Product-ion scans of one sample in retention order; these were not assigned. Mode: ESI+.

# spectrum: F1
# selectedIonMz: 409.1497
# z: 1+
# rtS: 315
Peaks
157.1014 <525>
173.0966 <533>
187.1116 <532>
257.1186 <539>
285.1127 <535>
299.1279 <603>
299.1644 <660>
327.1604 <823>
345.1339 <954>
345.1709 <642>
363.1432 <628>
373.1223 <527>
373.1676 <673>
391.1344 <1000>

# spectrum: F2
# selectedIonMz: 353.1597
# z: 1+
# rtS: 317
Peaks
119.0858 <456>
157.1008 <433>
201.1279 <483>
229.1221 <660>
243.1384 <714>
247.1320 <514>
271.1332 <768>
289.1441 <985>
299.1287 <452>
307.1550 <512>
317.1389 <803>
335.1494 <1000>
336.1495 <438>
353.1573 <1000>

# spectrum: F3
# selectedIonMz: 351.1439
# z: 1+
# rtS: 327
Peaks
145.1013 <379>
171.1169 <406>
173.0960 <378>
199.1118 <378>
241.1225 <453>
245.1171 <405>
259.1324 <582>
269.1177 <423>
287.1281 <726>
287.1643 <465>
305.1388 <566>
333.1335 <737>
333.1710 <530>
351.1425 <1000>

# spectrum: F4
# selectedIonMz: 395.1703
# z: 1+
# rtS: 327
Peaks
107.0859 <398>
157.1014 <385>
243.1382 <404>
271.1331 <421>
285.1488 <549>
299.1274 <383>
313.1436 <638>
317.1389 <401>
331.1545 <779>
349.1660 <379>
359.1485 <856>
377.1595 <1000>
378.1591 <460>
395.1675 <694>

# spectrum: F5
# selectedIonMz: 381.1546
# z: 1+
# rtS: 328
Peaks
157.1011 <417>
229.1223 <530>
243.1381 <382>
257.1178 <420>
271.1333 <490>
289.1441 <531>
299.1282 <688>
299.1652 <536>
317.1389 <1000>
317.1751 <379>
345.1327 <570>
345.1688 <440>
363.1393 <728>
363.1872 <408>

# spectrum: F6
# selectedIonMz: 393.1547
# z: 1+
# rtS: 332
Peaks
157.1012 <305>
227.1066 <300>
283.1337 <368>
283.1696 <307>
301.1438 <312>
311.1322 <304>
329.1388 <715>
329.1761 <355>
347.1494 <454>
357.1318 <341>
357.1711 <371>
375.1392 <558>
375.1855 <552>
393.1494 <1000>

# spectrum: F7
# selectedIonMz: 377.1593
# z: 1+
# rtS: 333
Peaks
119.0856 <194>
157.1014 <233>
183.1167 <215>
211.1118 <198>
225.1277 <229>
253.1235 <214>
267.1384 <289>
271.1330 <234>
285.1484 <316>
313.1437 <390>
331.1547 <358>
341.1385 <282>
359.1486 <514>
377.1582 <1000>

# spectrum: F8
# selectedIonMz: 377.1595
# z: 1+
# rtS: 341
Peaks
157.1009 <198>
197.1333 <176>
243.1371 <181>
253.1225 <214>
267.1389 <214>
271.1318 <211>
285.1471 <210>
295.1318 <175>
299.1263 <197>
313.1419 <426>
331.1538 <384>
341.1372 <263>
359.1475 <456>
377.1580 <1000>

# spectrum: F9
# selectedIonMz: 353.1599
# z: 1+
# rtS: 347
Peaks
109.0651 <450>
119.0858 <587>
159.1168 <641>
173.0963 <447>
201.1270 <488>
229.1224 <587>
243.1384 <742>
247.1326 <500>
271.1329 <762>
289.1441 <888>
307.1533 <687>
317.1386 <810>
335.1489 <1000>
336.1492 <447>

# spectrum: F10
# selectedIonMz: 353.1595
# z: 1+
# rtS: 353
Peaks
107.0859 <491>
119.0860 <461>
145.1013 <439>
187.1115 <464>
201.1272 <442>
229.1227 <717>
243.1379 <567>
261.1475 <474>
271.1338 <693>
289.1442 <1000>
307.1548 <506>
317.1390 <721>
335.1494 <958>
336.1518 <512>

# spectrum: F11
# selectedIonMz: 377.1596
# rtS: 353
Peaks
119.0860 <138>
145.1013 <141>
159.1167 <133>
253.1231 <167>
267.1380 <209>
271.1329 <161>
285.1485 <225>
299.1289 <183>
313.1436 <285>
313.1805 <185>
331.1543 <220>
341.1385 <204>
359.1497 <384>
377.1581 <1000>

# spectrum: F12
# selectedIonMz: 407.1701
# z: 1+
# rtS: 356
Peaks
89.0602 <441>
173.0957 <253>
187.1121 <258>
283.1330 <346>
297.1489 <285>
315.1591 <308>
325.1431 <384>
343.1545 <440>
361.1625 <266>
371.1462 <322>
371.1908 <256>
389.1549 <575>
389.1978 <273>
407.1681 <1000>

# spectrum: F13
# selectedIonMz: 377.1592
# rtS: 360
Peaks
107.0860 <166>
253.1222 <173>
267.1385 <179>
271.1332 <207>
285.1485 <224>
295.1332 <163>
313.1437 <358>
313.1803 <156>
331.1546 <284>
341.1411 <179>
341.1730 <168>
359.1470 <293>
359.1898 <203>
377.1579 <1000>

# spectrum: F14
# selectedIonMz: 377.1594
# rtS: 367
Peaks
107.0859 <224>
109.0649 <254>
129.0548 <253>
157.1010 <238>
171.1168 <209>
173.0956 <212>
285.1490 <220>
313.1437 <345>
313.1802 <223>
331.1545 <381>
341.1392 <302>
359.1488 <547>
359.1875 <314>
377.1578 <1000>

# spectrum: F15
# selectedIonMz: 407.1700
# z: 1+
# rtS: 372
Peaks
95.0497 <216>
107.0860 <249>
119.0856 <209>
133.1013 <245>
157.1009 <239>
297.1494 <297>
343.1537 <325>
343.1921 <277>
361.1645 <229>
371.1460 <283>
371.1878 <226>
389.1525 <467>
389.2050 <309>
407.1680 <1000>

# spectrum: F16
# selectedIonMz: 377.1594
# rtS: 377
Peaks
107.0859 <217>
119.0860 <207>
135.0804 <213>
164.1071 <290>
236.1284 <323>
264.1229 <218>
267.1389 <248>
285.1490 <245>
313.1436 <302>
331.1543 <411>
341.1754 <232>
359.1485 <414>
359.1878 <251>
377.1580 <1000>

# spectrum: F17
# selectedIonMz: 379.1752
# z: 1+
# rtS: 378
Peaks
107.0860 <284>
119.0857 <296>
241.1213 <292>
255.1382 <336>
269.1540 <399>
287.1644 <276>
297.1487 <443>
301.1439 <376>
315.1596 <627>
333.1700 <389>
343.1542 <487>
361.1646 <884>
362.1635 <290>
379.1740 <1000>

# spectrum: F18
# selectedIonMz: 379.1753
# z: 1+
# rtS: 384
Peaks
145.1012 <367>
157.1014 <346>
159.1173 <359>
210.1102 <333>
255.1382 <390>
269.1537 <409>
297.1487 <562>
301.1435 <353>
315.1592 <759>
333.1700 <384>
343.1543 <458>
361.1642 <733>
362.1667 <353>
379.1733 <1000>

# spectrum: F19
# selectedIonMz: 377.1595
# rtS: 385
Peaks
157.1011 <294>
197.1325 <603>
213.1277 <344>
215.1434 <429>
239.1436 <285>
239.1799 <314>
257.1541 <385>
257.1898 <623>
299.1994 <425>
313.1434 <383>
331.1544 <382>
359.1483 <438>
359.1869 <333>
377.1578 <1000>

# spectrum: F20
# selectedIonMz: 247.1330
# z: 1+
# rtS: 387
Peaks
95.0861 <318>
105.0703 <75>
109.0289 <201>
109.0652 <116>
123.0807 <1000>
124.0882 <515>
125.0599 <249>
145.1010 <75>
159.1169 <99>
173.1326 <95>
187.1118 <109>
201.1274 <155>
229.1213 <141>
247.1320 <928>

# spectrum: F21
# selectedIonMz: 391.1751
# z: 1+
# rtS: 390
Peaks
81.0704 <111>
145.1008 <128>
149.0234 <1000>
167.0340 <116>
171.1160 <114>
219.1502 <117>
285.1487 <108>
299.1642 <115>
309.1487 <117>
327.1595 <191>
345.1701 <170>
355.1917 <118>
373.1629 <235>
391.1738 <507>

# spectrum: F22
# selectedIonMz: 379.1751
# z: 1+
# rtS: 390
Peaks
145.1012 <263>
171.1173 <269>
189.0913 <300>
213.1269 <271>
255.1384 <322>
269.1536 <325>
287.1648 <279>
297.1486 <417>
301.1437 <303>
315.1592 <584>
333.1698 <329>
343.1541 <394>
361.1646 <622>
379.1733 <1000>

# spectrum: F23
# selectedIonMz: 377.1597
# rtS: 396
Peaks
107.0861 <265>
119.0859 <299>
183.1170 <268>
197.1325 <442>
213.1275 <286>
215.1425 <292>
257.1901 <293>
313.1434 <431>
313.1802 <271>
331.1537 <359>
341.1755 <271>
359.1483 <474>
359.1863 <346>
377.1576 <1000>

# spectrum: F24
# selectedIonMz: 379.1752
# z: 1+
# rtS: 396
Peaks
119.0857 <351>
133.1010 <303>
145.1008 <299>
157.1017 <332>
255.1384 <462>
269.1541 <410>
273.1489 <302>
297.1483 <440>
301.1436 <318>
315.1593 <606>
333.1700 <406>
343.1538 <487>
361.1645 <637>
379.1737 <1000>

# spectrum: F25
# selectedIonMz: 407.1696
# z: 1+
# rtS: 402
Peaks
157.1008 <118>
161.0955 <99>
173.0965 <101>
255.1386 <102>
261.1100 <128>
325.1783 <118>
343.1553 <118>
343.1882 <100>
361.1620 <98>
371.1431 <103>
371.1878 <114>
389.1508 <131>
389.2014 <138>
407.1650 <1000>

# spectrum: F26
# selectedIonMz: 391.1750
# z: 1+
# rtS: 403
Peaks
95.0859 <95>
105.0703 <98>
107.0861 <115>
109.0651 <95>
149.0234 <1000>
281.1542 <96>
285.1487 <91>
299.1643 <108>
327.1593 <143>
345.1702 <104>
355.1903 <100>
373.1618 <173>
373.2043 <111>
391.1725 <557>

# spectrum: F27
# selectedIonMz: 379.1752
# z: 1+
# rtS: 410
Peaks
93.0703 <353>
107.0861 <361>
119.0860 <337>
133.1015 <342>
135.0807 <323>
159.1167 <345>
255.1381 <338>
297.1490 <443>
315.1598 <762>
333.1691 <439>
343.1539 <545>
361.1625 <688>
362.1634 <350>
379.1716 <1000>

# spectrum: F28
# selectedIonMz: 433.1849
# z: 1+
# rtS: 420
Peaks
95.0495 <222>
95.0861 <195>
107.0860 <230>
119.0859 <260>
145.1011 <196>
149.0964 <183>
151.0758 <208>
157.1012 <182>
169.1012 <211>
198.1854 <211>
225.1277 <213>
415.1724 <246>
415.2130 <210>
433.1802 <1000>

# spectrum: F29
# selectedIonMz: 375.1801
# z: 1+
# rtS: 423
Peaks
95.0860 <146>
105.0701 <145>
107.0857 <188>
119.0859 <205>
131.0861 <156>
133.1017 <229>
157.1007 <176>
269.1528 <157>
283.1693 <163>
311.1643 <302>
329.1749 <178>
357.1700 <348>
357.2074 <155>
375.1787 <1000>

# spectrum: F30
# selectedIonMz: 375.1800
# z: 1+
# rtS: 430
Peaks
81.0707 <186>
105.0703 <141>
107.0862 <181>
109.0654 <139>
119.0860 <135>
133.1014 <144>
171.1167 <137>
175.1123 <133>
195.1175 <147>
223.1486 <161>
311.1649 <226>
329.1758 <188>
357.1701 <311>
375.1784 <1000>

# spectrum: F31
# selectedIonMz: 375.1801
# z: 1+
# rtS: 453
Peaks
93.0705 <191>
95.0861 <176>
107.0860 <170>
119.0859 <224>
145.1015 <181>
157.1015 <184>
171.1174 <187>
203.1556 <246>
311.1643 <285>
329.1756 <260>
339.1942 <172>
357.1659 <359>
357.2064 <185>
375.1785 <1000>

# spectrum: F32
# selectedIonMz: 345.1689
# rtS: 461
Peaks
81.0706 <163>
107.0861 <139>
119.0858 <214>
133.1013 <128>
155.0707 <249>
157.1013 <157>
159.1171 <127>
173.0814 <175>
281.1540 <179>
285.1500 <127>
299.1664 <223>
309.1481 <127>
327.1600 <275>
345.1675 <1000>

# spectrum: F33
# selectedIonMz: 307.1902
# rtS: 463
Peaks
95.0860 <117>
99.0446 <262>
109.1012 <104>
119.0857 <174>
133.1014 <109>
159.1164 <114>
173.1324 <127>
229.1221 <105>
243.1383 <138>
261.1480 <107>
271.1702 <127>
289.1434 <125>
289.1795 <259>
307.1884 <1000>

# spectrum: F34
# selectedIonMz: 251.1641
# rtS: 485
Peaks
99.0445 <1000>
107.0859 <384>
121.1014 <383>
133.1013 <444>
145.1013 <378>
147.1168 <417>
149.0597 <518>
175.1120 <409>
191.1433 <482>
205.1223 <634>
205.1588 <395>
233.1172 <627>
233.1534 <979>
251.1602 <902>

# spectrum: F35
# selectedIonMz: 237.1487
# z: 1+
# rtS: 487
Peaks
81.0706 <230>
95.0861 <265>
107.0860 <363>
109.1016 <294>
119.0859 <235>
121.1015 <319>
133.1013 <281>
159.1171 <387>
177.1275 <350>
179.1067 <387>
191.1431 <281>
195.1378 <309>
219.1378 <382>
237.1473 <1000>

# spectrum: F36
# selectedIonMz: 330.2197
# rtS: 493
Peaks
81.0705 <30>
85.0290 <32>
95.0860 <27>
107.0860 <38>
109.0651 <38>
109.1011 <50>
121.1016 <31>
138.1279 <114>
151.1124 <38>
276.2322 <1000>
277.1800 <27>
277.2159 <27>
294.2428 <765>
330.2164 <107>

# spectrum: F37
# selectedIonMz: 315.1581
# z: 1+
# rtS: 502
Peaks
81.0706 <93>
95.0862 <93>
107.0858 <94>
119.0859 <89>
132.0446 <129>
145.1013 <84>
157.1015 <88>
159.1171 <91>
213.1278 <86>
255.1382 <84>
269.1900 <109>
297.1491 <100>
297.1854 <167>
315.1573 <1000>

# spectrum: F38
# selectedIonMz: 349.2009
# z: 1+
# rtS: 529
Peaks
81.0706 <227>
91.0548 <405>
93.0705 <203>
95.0862 <273>
107.0859 <244>
119.0858 <322>
123.0806 <355>
145.1009 <215>
159.1172 <236>
271.1683 <226>
285.1852 <263>
313.1801 <236>
331.1901 <439>
349.1998 <1000>

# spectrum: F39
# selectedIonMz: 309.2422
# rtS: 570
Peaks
81.0705 <290>
93.0704 <241>
95.0497 <159>
95.0860 <270>
99.0809 <196>
107.0858 <229>
109.1016 <164>
119.0859 <181>
121.1015 <160>
133.1012 <154>
151.1116 <174>
165.1275 <178>
277.2161 <927>
309.2406 <1000>

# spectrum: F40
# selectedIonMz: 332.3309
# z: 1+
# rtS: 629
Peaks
81.0704 <13>
85.1018 <10>
91.0547 <273>
117.0702 <26>
119.0858 <1000>
136.1121 <152>
156.1748 <21>
184.2059 <19>
212.2373 <146>
214.2529 <24>
240.2686 <53>
279.2316 <19>
296.3307 <16>
332.3345 <695>

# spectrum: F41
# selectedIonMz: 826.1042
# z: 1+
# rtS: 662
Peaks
91.0579 <1000>
149.0453 <396>
167.0556 <635>
223.0637 <116>
225.0432 <217>
299.0613 <337>
344.9758 <386>
359.0283 <142>
418.9937 <289>
491.0335 <128>
534.9703 <315>
552.9804 <121>
668.9579 <502>
757.0211 <188>

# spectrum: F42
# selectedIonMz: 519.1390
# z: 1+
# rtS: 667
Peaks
91.0580 <231>
149.0450 <246>
167.0556 <359>
221.0848 <27>
223.0639 <34>
225.0435 <77>
239.0951 <59>
266.9998 <36>
281.0512 <137>
283.0306 <153>
299.0618 <1000>
344.9768 <209>
359.0284 <70>
415.0381 <67>

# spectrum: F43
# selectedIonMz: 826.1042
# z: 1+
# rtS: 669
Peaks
91.0579 <1000>
149.0449 <448>
167.0554 <608>
223.0638 <244>
225.0430 <234>
299.0619 <310>
344.9764 <433>
359.0267 <87>
415.0368 <118>
418.9943 <318>
534.9733 <340>
552.9789 <103>
668.9546 <646>
757.0340 <97>

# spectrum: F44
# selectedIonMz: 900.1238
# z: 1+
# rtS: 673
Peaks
91.0580 <1000>
149.0451 <417>
167.0553 <431>
225.0432 <145>
239.0945 <110>
299.0624 <215>
344.9777 <432>
359.0286 <128>
415.0379 <287>
418.9941 <236>
460.9511 <127>
534.9688 <192>
608.9874 <145>
742.9749 <124>

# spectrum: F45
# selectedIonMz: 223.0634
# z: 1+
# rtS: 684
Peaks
81.0703 <91>
93.0703 <91>
107.0859 <113>
114.1029 <80>
120.0151 <73>
121.0651 <72>
121.1014 <175>
145.1020 <86>
159.1164 <88>
196.8242 <81>
205.1221 <102>
205.1592 <86>
207.0321 <110>
223.0632 <1000>

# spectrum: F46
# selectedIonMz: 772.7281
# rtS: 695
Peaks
81.0704 <18>
95.0857 <18>
149.0447 <12>
167.0553 <11>
182.1537 <17>
210.1853 <1000>
211.1882 <28>
221.0844 <16>
225.0437 <17>
227.2119 <210>
239.0953 <37>
299.0616 <20>
474.4311 <61>
491.4581 <154>

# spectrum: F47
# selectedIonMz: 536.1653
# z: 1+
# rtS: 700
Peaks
91.0580 <116>
149.0450 <200>
167.0555 <250>
221.0842 <39>
223.0634 <41>
225.0430 <52>
239.0946 <69>
281.0509 <147>
283.0311 <78>
299.0617 <1000>
344.9765 <155>
359.0280 <73>
415.0374 <119>
503.1066 <32>

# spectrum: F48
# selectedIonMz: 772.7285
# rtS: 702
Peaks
81.0704 <24>
91.0580 <24>
149.0450 <20>
167.0553 <35>
182.1546 <21>
210.1853 <1000>
221.0833 <22>
225.0433 <40>
226.2534 <19>
227.2118 <239>
239.0947 <64>
299.0610 <26>
474.4317 <67>
491.4572 <130>

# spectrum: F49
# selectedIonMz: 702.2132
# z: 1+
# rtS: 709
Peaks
91.0579 <922>
149.0449 <160>
167.0554 <250>
223.0635 <477>
225.0428 <377>
268.9782 <186>
285.0096 <686>
299.0615 <758>
303.0202 <119>
355.0699 <1000>
359.0282 <742>
371.1008 <236>
373.0802 <120>
429.0887 <279>

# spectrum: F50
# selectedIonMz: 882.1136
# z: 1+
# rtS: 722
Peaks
91.0580 <1000>
149.0452 <199>
167.0555 <240>
225.0435 <118>
239.0953 <83>
299.0625 <120>
344.9769 <965>
359.0285 <69>
415.0369 <733>
418.9954 <76>
534.9677 <65>
654.8993 <57>
668.9576 <84>
742.9664 <115>

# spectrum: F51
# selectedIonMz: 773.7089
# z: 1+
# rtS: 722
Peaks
81.0704 <27>
95.0861 <30>
109.1015 <23>
154.1230 <39>
172.1332 <46>
210.1853 <1000>
211.1885 <124>
225.0431 <40>
227.2121 <70>
228.1959 <666>
228.2330 <23>
239.0948 <47>
474.4302 <99>
492.4576 <46>

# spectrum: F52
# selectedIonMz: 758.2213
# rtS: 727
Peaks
91.0579 <368>
149.0449 <250>
167.0554 <347>
196.1705 <95>
221.0848 <104>
225.0430 <193>
239.0950 <203>
281.0511 <128>
299.0618 <1000>
344.9754 <163>
355.0699 <118>
359.0282 <353>
415.0357 <119>
429.0893 <101>

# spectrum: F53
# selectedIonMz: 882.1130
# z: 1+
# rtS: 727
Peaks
91.0579 <1000>
149.0451 <231>
167.0555 <460>
225.0427 <104>
239.0962 <106>
299.0621 <144>
344.9760 <536>
415.0376 <334>
418.9973 <148>
460.9472 <70>
534.9680 <82>
608.9875 <125>
669.5764 <71>
742.9771 <77>

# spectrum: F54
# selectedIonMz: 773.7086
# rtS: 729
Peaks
81.0707 <32>
95.0859 <35>
109.1015 <22>
154.1228 <26>
167.0557 <25>
172.1332 <42>
182.1541 <26>
210.1853 <1000>
211.1886 <102>
227.2117 <57>
228.1958 <641>
239.0949 <31>
474.4311 <85>
492.4481 <52>

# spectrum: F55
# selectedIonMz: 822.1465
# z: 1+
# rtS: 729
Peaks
91.0579 <1000>
149.0449 <350>
167.0554 <654>
221.0850 <140>
225.0432 <166>
239.0943 <281>
299.0610 <344>
344.9774 <506>
359.0297 <136>
415.0347 <281>
418.9943 <410>
460.9504 <198>
594.9318 <149>
612.9504 <122>

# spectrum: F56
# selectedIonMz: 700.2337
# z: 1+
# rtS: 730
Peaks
91.0579 <873>
149.0449 <103>
167.0554 <170>
223.0637 <270>
225.0427 <292>
268.9783 <202>
285.0096 <663>
299.0617 <854>
303.0202 <122>
355.0699 <1000>
359.0285 <516>
371.1013 <260>
373.0804 <135>
429.0887 <178>

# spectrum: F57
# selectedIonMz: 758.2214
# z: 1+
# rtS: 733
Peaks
91.0580 <334>
149.0449 <193>
167.0556 <292>
221.0847 <87>
225.0428 <183>
239.0948 <185>
281.0510 <132>
285.0100 <63>
299.0619 <1000>
344.9763 <111>
355.0702 <122>
359.0285 <364>
415.0355 <155>
429.0874 <106>

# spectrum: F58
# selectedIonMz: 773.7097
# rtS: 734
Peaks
95.0857 <23>
109.1015 <25>
154.1226 <45>
172.1334 <55>
182.1539 <27>
200.1653 <26>
210.1852 <1000>
211.1886 <100>
225.0424 <30>
227.2118 <72>
228.1958 <766>
239.0939 <33>
474.4302 <115>
492.4452 <73>

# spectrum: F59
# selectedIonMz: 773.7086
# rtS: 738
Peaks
81.0704 <29>
95.0863 <38>
109.1014 <27>
154.1224 <39>
172.1330 <41>
182.1541 <28>
200.1646 <26>
210.1853 <1000>
211.1888 <103>
227.2117 <44>
228.1959 <686>
239.0945 <38>
474.4311 <100>
492.4473 <47>

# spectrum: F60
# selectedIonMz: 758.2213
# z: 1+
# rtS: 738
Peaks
91.0579 <321>
149.0450 <195>
167.0555 <311>
221.0842 <102>
225.0429 <193>
239.0951 <239>
281.0509 <102>
285.0103 <91>
299.0618 <1000>
344.9773 <128>
355.0706 <136>
359.0288 <338>
415.0370 <130>
429.0895 <104>

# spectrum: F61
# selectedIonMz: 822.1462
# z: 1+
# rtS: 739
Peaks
91.0579 <1000>
149.0449 <374>
167.0557 <601>
221.0847 <119>
225.0434 <182>
239.0943 <242>
299.0623 <263>
344.9762 <344>
359.0284 <91>
415.0368 <263>
418.9972 <356>
460.9503 <192>
489.0564 <90>
594.9395 <104>

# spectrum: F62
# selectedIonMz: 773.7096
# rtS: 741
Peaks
81.0705 <28>
91.0578 <28>
95.0860 <43>
154.1228 <29>
172.1334 <49>
182.1536 <39>
200.1644 <27>
210.1853 <1000>
211.1888 <92>
225.0428 <32>
227.2119 <49>
228.1959 <712>
474.4311 <125>
492.4463 <57>

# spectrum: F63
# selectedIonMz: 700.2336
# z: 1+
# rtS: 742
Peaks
91.0579 <775>
149.0450 <108>
167.0554 <150>
223.0636 <268>
225.0431 <274>
268.9784 <186>
285.0096 <625>
299.0618 <802>
303.0203 <122>
355.0700 <1000>
359.0284 <518>
371.1013 <247>
373.0804 <129>
429.0891 <167>

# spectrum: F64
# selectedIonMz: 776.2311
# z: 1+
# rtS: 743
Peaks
91.0579 <906>
149.0449 <245>
167.0556 <314>
223.0634 <339>
225.0428 <361>
268.9779 <207>
281.0512 <111>
285.0094 <726>
299.0616 <882>
355.0700 <1000>
359.0282 <651>
371.1000 <238>
373.0810 <128>
429.0882 <221>

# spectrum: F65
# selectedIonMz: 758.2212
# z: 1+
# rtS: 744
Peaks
91.0579 <354>
149.0449 <228>
167.0555 <359>
221.0841 <88>
225.0432 <199>
239.0948 <260>
281.0507 <133>
285.0100 <82>
299.0617 <1000>
344.9762 <174>
355.0700 <125>
359.0284 <392>
415.0372 <153>
429.0897 <107>

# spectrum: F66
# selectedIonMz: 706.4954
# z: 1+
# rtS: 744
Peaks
154.1228 <32>
158.1181 <36>
168.1389 <33>
186.1503 <49>
196.1694 <46>
210.1858 <48>
214.1813 <62>
327.0782 <140>
383.1406 <282>
439.2041 <577>
495.2657 <1000>
551.3286 <413>
607.3913 <383>
663.4526 <211>

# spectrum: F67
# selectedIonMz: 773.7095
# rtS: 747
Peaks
91.0582 <35>
95.0859 <46>
154.1225 <40>
172.1331 <54>
182.1540 <55>
200.1643 <55>
210.1853 <1000>
211.1884 <76>
227.2122 <35>
228.1959 <746>
299.0599 <36>
355.0689 <42>
474.4300 <102>
492.4486 <52>

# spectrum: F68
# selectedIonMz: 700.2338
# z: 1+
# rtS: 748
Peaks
91.0579 <794>
167.0556 <178>
223.0636 <254>
225.0431 <292>
268.9791 <143>
281.0509 <103>
285.0097 <641>
299.0620 <769>
303.0205 <138>
355.0701 <1000>
359.0286 <532>
371.1014 <205>
373.0805 <141>
429.0886 <200>

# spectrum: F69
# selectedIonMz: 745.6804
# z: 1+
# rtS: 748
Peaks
81.0704 <28>
84.0812 <24>
95.0860 <23>
119.0854 <16>
135.1168 <20>
154.1228 <25>
172.1329 <25>
182.1541 <780>
183.1576 <19>
199.1800 <33>
200.1646 <1000>
200.1996 <31>
446.3988 <121>
464.4071 <37>

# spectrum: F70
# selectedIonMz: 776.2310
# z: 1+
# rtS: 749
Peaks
91.0579 <826>
149.0447 <180>
167.0555 <247>
223.0636 <288>
225.0428 <262>
268.9791 <152>
281.0503 <159>
285.0094 <645>
299.0616 <943>
303.0210 <146>
355.0701 <1000>
359.0285 <626>
371.1015 <212>
429.0875 <221>

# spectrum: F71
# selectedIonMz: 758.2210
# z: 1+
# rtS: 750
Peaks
91.0579 <345>
149.0449 <195>
167.0555 <320>
221.0845 <84>
225.0430 <191>
239.0952 <244>
281.0515 <149>
285.0106 <80>
299.0617 <1000>
344.9765 <144>
355.0704 <122>
359.0284 <387>
415.0370 <114>
429.0882 <108>

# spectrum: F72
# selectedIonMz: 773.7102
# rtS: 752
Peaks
95.0858 <36>
109.1016 <32>
154.1224 <45>
172.1335 <62>
182.1538 <44>
200.1644 <63>
210.1853 <1000>
211.1888 <73>
227.2118 <41>
228.1959 <805>
299.0622 <44>
355.0685 <34>
474.4308 <132>
492.4469 <55>

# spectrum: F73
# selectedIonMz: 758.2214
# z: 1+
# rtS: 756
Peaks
91.0579 <399>
149.0450 <250>
167.0556 <330>
221.0848 <109>
225.0431 <220>
239.0949 <244>
281.0511 <128>
285.0096 <121>
299.0618 <1000>
344.9766 <176>
355.0703 <124>
359.0284 <352>
415.0375 <131>
429.0889 <99>

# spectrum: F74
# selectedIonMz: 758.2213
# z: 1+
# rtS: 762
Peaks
91.0579 <383>
149.0449 <230>
167.0555 <321>
221.0840 <98>
225.0429 <208>
239.0950 <255>
281.0511 <145>
285.0096 <87>
299.0617 <1000>
344.9764 <161>
355.0693 <132>
359.0282 <388>
415.0375 <124>
429.0888 <103>

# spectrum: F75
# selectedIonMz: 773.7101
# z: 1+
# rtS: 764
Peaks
81.0705 <29>
95.0858 <46>
154.1220 <44>
172.1326 <51>
182.1542 <83>
200.1649 <111>
210.1853 <1000>
211.1887 <79>
227.2124 <31>
228.1959 <815>
228.2332 <27>
239.0953 <28>
474.4309 <119>
492.4425 <63>

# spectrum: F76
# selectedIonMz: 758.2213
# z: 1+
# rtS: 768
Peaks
91.0579 <364>
149.0451 <255>
167.0554 <333>
221.0848 <101>
225.0432 <166>
239.0947 <243>
281.0514 <154>
285.0095 <87>
299.0615 <1000>
344.9775 <158>
355.0703 <123>
359.0286 <377>
415.0366 <147>
429.0879 <90>

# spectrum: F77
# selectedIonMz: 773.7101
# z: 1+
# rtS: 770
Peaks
81.0706 <32>
95.0860 <40>
154.1230 <31>
172.1333 <27>
175.1483 <24>
182.1541 <86>
200.1647 <116>
210.1853 <1000>
211.1890 <71>
227.2110 <44>
228.1959 <826>
228.2328 <24>
474.4310 <115>
492.4420 <57>

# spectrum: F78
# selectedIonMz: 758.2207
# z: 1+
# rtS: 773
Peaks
91.0578 <328>
149.0448 <232>
167.0555 <285>
196.1697 <149>
225.0429 <163>
239.0947 <231>
281.0502 <120>
285.0107 <106>
299.0617 <1000>
344.9771 <156>
355.0720 <131>
359.0284 <346>
415.0383 <107>
429.0887 <106>

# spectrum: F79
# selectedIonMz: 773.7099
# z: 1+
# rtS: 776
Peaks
81.0705 <33>
95.0860 <25>
154.1228 <42>
182.1542 <88>
200.1642 <113>
210.1853 <1000>
211.1891 <75>
225.0438 <37>
227.2119 <24>
228.1958 <778>
239.0952 <38>
299.0622 <27>
474.4304 <115>
492.4512 <49>

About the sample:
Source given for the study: environmental samples
Mass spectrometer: Q Exactive
Preparation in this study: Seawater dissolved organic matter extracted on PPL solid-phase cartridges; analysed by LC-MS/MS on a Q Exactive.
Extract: PPL solid phase extraction
Setting: coastal survey (MBHUI)
Material: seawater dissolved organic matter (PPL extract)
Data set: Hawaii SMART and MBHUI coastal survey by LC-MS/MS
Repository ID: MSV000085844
